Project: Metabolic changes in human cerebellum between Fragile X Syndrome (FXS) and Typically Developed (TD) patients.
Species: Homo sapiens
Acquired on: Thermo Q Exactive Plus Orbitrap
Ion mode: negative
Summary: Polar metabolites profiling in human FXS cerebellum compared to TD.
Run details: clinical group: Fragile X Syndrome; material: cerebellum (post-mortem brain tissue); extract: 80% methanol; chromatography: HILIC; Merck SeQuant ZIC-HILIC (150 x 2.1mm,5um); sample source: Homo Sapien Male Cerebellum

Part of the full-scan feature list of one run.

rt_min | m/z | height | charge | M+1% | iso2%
10.98 | 150.066 | 6.0e4 | - | - | -
10.98 | 92.024 | 5.3e4 | - | - | -
10.98 | 107.024 | 5.2e4 | - | - | -
10.98 | 175.062 | 4.5e4 | - | - | -
10.98 | 147.067 | 3.7e4 | - | - | -
10.98 | 108.019 | 3.4e4 | - | - | -
10.98 | 189.077 | 3.2e4 | - | - | -
10.98 | 124.051 | 3.1e4 | - | - | -
10.98 | 164.954 | 2.3e4 | - | - | -
11.01 | 116.923 | 3.5e4 | - | - | -
11.03 | 118.941 | 1.3e5 | - | - | -
11.03 | 99.044 | 2.6e4 | - | - | -
11.05 | 115.039 | 1.5e5 | - | - | -
11.05 | 214.870 | 3.6e4 | - | - | -
11.05 | 151.039 | 2.5e4 | - | - | -
11.05 | 183.102 | 2.5e4 | - | - | -
11.05 | 192.854 | 2.4e4 | - | - | -
11.05 | 93.016 | 2.1e4 | - | - | -
11.05 | 250.857 | 2.0e4 | - | - | -
11.08 | 143.915 | 1.5e5 | - | - | -
11.08 | 217.854 | 7.7e4 | - | - | -
11.08 | 158.934 | 6.5e4 | - | - | -
11.08 | 98.955 | 5.0e4 | - | - | -
11.08 | 216.919 | 4.6e4 | - | - | -
11.08 | 337.797 | 2.6e4 | - | - | -
11.08 | 199.851 | 2.2e4 | - | - | -
11.08 | 316.846 | 1.8e4 | - | - | -
11.08 | 143.034 | 1.8e4 | - | - | -
11.10 | 161.913 | 1.8e5 | - | - | -
11.10 | 196.885 | 9.4e4 | - | - | -
11.10 | 170.890 | 7.7e4 | - | - | -
11.10 | 294.832 | 6.5e4 | 1 | 26 | -
11.10 | 216.909 | 6.3e4 | - | - | -
11.10 | 210.883 | 4.4e4 | - | - | -
11.10 | 134.915 | 3.8e4 | - | - | -
11.10 | 174.908 | 3.2e4 | - | - | -
11.10 | 214.859 | 3.1e4 | - | - | -
11.10 | 194.927 | 2.7e4 | - | - | -
11.10 | 187.062 | 2.6e4 | - | - | -
11.10 | 138.970 | 2.5e4 | - | - | -
11.10 | 224.906 | 1.9e4 | - | - | -
11.11 | 334.798 | 2.2e4 | - | - | -
11.13 | 107.035 | 1.5e5 | - | - | -
11.13 | 132.056 | 9.9e4 | - | - | -
11.13 | 91.029 | 6.4e4 | - | - | -
11.13 | 148.051 | 5.9e4 | - | - | -
11.13 | 163.062 | 5.6e4 | - | - | -
11.13 | 134.035 | 5.0e4 | - | - | -
11.13 | 122.035 | 4.9e4 | - | - | -
11.13 | 92.024 | 4.3e4 | - | - | -
11.13 | 186.078 | 3.5e4 | - | - | -
11.13 | 147.067 | 3.0e4 | - | - | -
11.13 | 236.878 | 2.9e4 | - | - | -
11.13 | 124.051 | 2.9e4 | - | - | -
11.13 | 162.067 | 2.9e4 | - | - | -
11.13 | 172.885 | 2.7e4 | - | - | -
11.13 | 210.873 | 2.3e4 | - | - | -
11.13 | 144.915 | 2.3e4 | - | - | -
11.13 | 138.019 | 2.1e4 | - | - | -
11.13 | 111.055 | 2.1e4 | - | - | -
11.13 | 144.066 | 2.1e4 | - | - | -
11.13 | 308.049 | 1.9e4 | - | - | -
11.13 | 138.066 | 1.9e4 | - | - | -
11.15 | 92.928 | 1.7e5 | - | - | -
11.15 | 338.796 | 2.7e4 | - | - | -
11.18 | 90.027 | 2.7e4 | - | - | -
11.20 | 100.003 | 2.3e4 | - | - | -
11.20 | 116.933 | 1.9e4 | - | - | -
11.25 | 97.028 | 3.2e4 | - | - | -
11.27 | 107.049 | 2.8e4 | - | - | -
11.27 | 152.071 | 2.1e4 | - | - | -
11.27 | 129.018 | 1.9e4 | - | - | -
11.30 | 123.044 | 1.3e5 | - | - | -
11.30 | 140.071 | 3.0e4 | - | - | -
11.30 | 87.019 | 1.9e4 | - | - | -
11.30 | 214.879 | 1.8e4 | - | - | -
11.32 | 92.928 | 1.8e5 | - | - | -
11.32 | 116.923 | 3.4e4 | - | - | -
11.32 | 214.898 | 3.1e4 | - | - | -
11.35 | 116.932 | 3.6e4 | - | - | -
11.35 | 101.034 | 2.4e4 | - | - | -
11.35 | 126.055 | 2.3e4 | - | - | -
11.35 | 192.854 | 2.1e4 | - | - | -
11.35 | 110.999 | 1.9e4 | - | - | -
11.35 | 216.928 | 1.9e4 | - | - | -
11.37 | 200.173 | 2.2e4 | - | - | -
11.40 | 224.916 | 2.6e4 | - | - | -
11.40 | 180.957 | 1.9e4 | - | - | -
11.40 | 152.046 | 1.9e4 | - | - | -
11.42 | 92.928 | 1.8e5 | - | - | -
11.42 | 131.035 | 9.0e4 | - | - | -
11.42 | 160.051 | 3.8e4 | - | - | -
11.42 | 190.073 | 2.9e4 | - | - | -
11.42 | 216.089 | 2.8e4 | - | - | -
11.42 | 162.913 | 2.3e4 | - | - | -
11.42 | 135.055 | 1.9e4 | - | - | -
11.42 | 230.105 | 1.9e4 | - | - | -
11.42 | 146.035 | 1.8e4 | - | - | -
11.44 | 100.984 | 1.8e5 | - | - | -
11.44 | 115.039 | 1.5e5 | - | - | -
11.44 | 138.940 | 2.8e4 | - | - | -
11.49 | 116.923 | 2.9e4 | - | - | -
11.49 | 201.113 | 2.0e4 | - | - | -
11.49 | 96.976 | 1.9e4 | - | - | -
11.52 | 152.071 | 1.8e4 | - | - | -
11.54 | 131.035 | 6.1e4 | - | - | -
11.57 | 90.922 | 9.5e4 | - | - | -
11.57 | 136.918 | 5.1e4 | - | - | -
11.57 | 116.932 | 3.2e4 | - | - | -
11.57 | 188.939 | 3.1e4 | - | - | -
11.57 | 138.019 | 2.0e4 | - | - | -
11.61 | 131.035 | 1.2e5 | - | - | -
11.61 | 91.029 | 9.1e4 | - | - | -
11.61 | 150.066 | 7.8e4 | - | - | -
11.61 | 105.045 | 5.2e4 | - | - | -
11.61 | 198.078 | 4.7e4 | - | - | -
11.61 | 124.050 | 4.1e4 | - | - | -
11.61 | 146.035 | 3.7e4 | - | - | -
11.61 | 144.056 | 3.0e4 | - | - | -
11.61 | 190.073 | 2.9e4 | - | - | -
11.61 | 230.104 | 2.8e4 | - | - | -
11.61 | 146.071 | 2.7e4 | - | - | -
11.61 | 178.061 | 2.6e4 | - | - | -
11.61 | 201.077 | 2.6e4 | - | - | -
11.61 | 225.089 | 2.4e4 | - | - | -
11.61 | 138.030 | 2.1e4 | - | - | -
11.61 | 123.019 | 2.1e4 | - | - | -
11.61 | 161.082 | 2.0e4 | - | - | -
11.61 | 328.017 | 2.0e4 | - | - | -
11.61 | 242.105 | 1.9e4 | - | - | -
11.61 | 224.094 | 1.8e4 | - | - | -
11.64 | 192.854 | 2.4e4 | - | - | -
11.64 | 147.027 | 2.2e4 | - | - | -
11.64 | 184.967 | 2.1e4 | - | - | -
11.66 | 134.922 | 1.2e5 | - | - | -
11.66 | 116.931 | 3.3e4 | - | - | -
11.66 | 169.086 | 3.3e4 | - | - | -
11.66 | 258.857 | 2.3e4 | - | - | -
11.66 | 183.138 | 2.0e4 | - | - | -
11.69 | 92.928 | 1.7e5 | - | - | -
11.69 | 131.035 | 9.4e4 | - | - | -
11.69 | 110.999 | 2.5e4 | - | - | -
11.74 | 256.847 | 2.7e4 | - | - | -
11.74 | 180.957 | 2.4e4 | - | - | -
11.81 | 110.024 | 2.2e4 | - | - | -
11.81 | 99.044 | 2.0e4 | - | - | -
11.81 | 85.998 | 1.8e4 | - | - | -
11.83 | 122.035 | 1.8e5 | - | - | -
11.83 | 134.035 | 1.8e5 | - | - | -
11.83 | 159.067 | 1.7e5 | - | - | -
11.83 | 92.024 | 1.7e5 | - | - | -
11.83 | 157.051 | 1.5e5 | - | - | -
11.83 | 171.067 | 1.4e5 | - | - | -
11.83 | 107.024 | 1.4e5 | - | - | -
11.83 | 98.023 | 1.4e5 | - | - | -
11.83 | 115.039 | 1.4e5 | - | - | -
11.83 | 121.051 | 1.4e5 | - | - | -
11.83 | 120.056 | 1.4e5 | - | - | -
11.83 | 175.062 | 1.4e5 | - | - | -
11.83 | 186.078 | 1.3e5 | - | - | -
11.83 | 82.028 | 1.3e5 | - | - | -
11.83 | 133.051 | 1.1e5 | - | - | -
11.83 | 162.066 | 1.1e5 | - | - | -
11.83 | 108.019 | 1.1e5 | - | - | -
11.83 | 118.040 | 1.0e5 | - | - | -
11.83 | 149.046 | 1.0e5 | - | - | -
11.83 | 130.040 | 9.8e4 | - | - | -
11.83 | 110.035 | 9.7e4 | - | - | -
11.83 | 124.051 | 9.5e4 | - | - | -
11.83 | 147.067 | 9.5e4 | - | - | -
11.83 | 189.078 | 9.5e4 | - | - | -
11.83 | 95.024 | 9.3e4 | - | - | -
11.83 | 177.077 | 8.6e4 | - | - | -
11.83 | 81.044 | 8.0e4 | - | - | -
11.83 | 187.062 | 7.9e4 | - | - | -
11.83 | 125.035 | 7.6e4 | - | - | -
11.83 | 202.073 | 7.5e4 | - | - | -
11.83 | 172.062 | 7.2e4 | - | - | -
11.83 | 152.046 | 7.0e4 | - | - | -
11.83 | 166.061 | 6.8e4 | - | - | -
11.83 | 198.078 | 6.8e4 | - | - | -
11.83 | 138.066 | 6.6e4 | - | - | -
11.83 | 190.073 | 6.6e4 | - | - | -
11.83 | 173.046 | 6.4e4 | - | - | -
11.83 | 139.050 | 6.3e4 | - | - | -
11.83 | 160.051 | 6.1e4 | - | - | -
11.83 | 111.019 | 5.9e4 | - | - | -
11.83 | 216.089 | 5.8e4 | - | - | -
11.83 | 190.858 | 5.8e4 | - | - | -
11.83 | 146.035 | 5.7e4 | - | - | -
11.83 | 119.024 | 5.2e4 | - | - | -
11.83 | 146.071 | 5.2e4 | - | - | -
11.83 | 134.071 | 5.0e4 | - | - | -
11.83 | 164.046 | 4.9e4 | - | - | -
11.83 | 150.030 | 4.9e4 | - | - | -
11.83 | 144.056 | 4.7e4 | - | - | -
11.83 | 133.040 | 4.3e4 | - | - | -
11.83 | 111.055 | 4.2e4 | - | - | -
11.83 | 188.057 | 4.2e4 | - | - | -
11.83 | 74.992 | 4.1e4 | - | - | -
